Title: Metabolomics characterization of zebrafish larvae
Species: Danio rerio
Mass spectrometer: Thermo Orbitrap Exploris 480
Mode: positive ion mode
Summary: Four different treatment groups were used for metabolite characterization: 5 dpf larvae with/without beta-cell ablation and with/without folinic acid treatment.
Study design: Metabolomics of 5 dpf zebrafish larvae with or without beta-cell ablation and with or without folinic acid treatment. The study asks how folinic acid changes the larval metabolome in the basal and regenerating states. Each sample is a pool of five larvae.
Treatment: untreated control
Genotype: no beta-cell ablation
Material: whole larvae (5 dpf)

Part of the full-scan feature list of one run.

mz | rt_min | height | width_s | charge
201.072 | 12.52 | 1.0e5 | 53 | -
140.002 | 12.56 | 7.7e5 | 7 | 1
158.012 | 12.56 | 4.7e5 | 55 | -
180.979 | 12.56 | 9.8e4 | 57 | -
140.002 | 12.67 | 7.2e5 | 13 | -
200.023 | 12.67 | 3.1e5 | 44 | 1
199.999 | 12.72 | 8.5e4 | 57 | -
167.048 | 12.75 | 4.5e5 | 55 | -
199.001 | 12.75 | 1.0e5 | 57 | -
144.032 | 12.76 | 8.9e4 | 45 | -
225.072 | 12.81 | 1.3e5 | 43 | -
203.086 | 12.83 | 3.1e5 | 147 | -
114.066 | 12.84 | 4.7e5 | 58 | -
151.097 | 12.84 | 9.4e4 | 144 | -
142.035 | 12.85 | 6.2e5 | 46 | 1
185.059 | 12.85 | 1.1e5 | 55 | -
179.035 | 12.85 | 1.0e5 | 55 | -
300.946 | 12.85 | 9.1e4 | 49 | -
186.043 | 12.85 | 8.3e4 | 36 | -
186.995 | 12.86 | 1.9e5 | 57 | -
202.056 | 12.86 | 1.6e5 | 36 | -
104.992 | 12.87 | 2.5e5 | 49 | -
202.969 | 12.89 | 1.3e5 | 55 | -
284.972 | 12.90 | 2.0e5 | 49 | -
182.066 | 12.90 | 1.0e5 | 52 | -
184.045 | 12.91 | 5.4e5 | 36 | 1
124.024 | 12.91 | 3.0e5 | 49 | -
268.999 | 12.91 | 2.1e5 | 49 | -
160.045 | 12.91 | 1.6e5 | 44 | 1
135.102 | 12.91 | 1.4e5 | 52 | 1
184.063 | 12.95 | 9.6e4 | 54 | -
195.123 | 12.96 | 1.3e5 | 147 | -
112.051 | 12.96 | 9.7e4 | 36 | -
152.057 | 12.97 | 2.2e5 | 26 | -
114.091 | 12.97 | 1.3e5 | 49 | -
170.081 | 12.99 | 2.8e5 | 41 | 1
268.104 | 12.99 | 1.6e5 | 26 | -
252.109 | 12.99 | 1.3e5 | 23 | 1
98.071 | 13.01 | 5.3e5 | 2 | -
196.119 | 13.03 | 7.8e4 | 2 | -
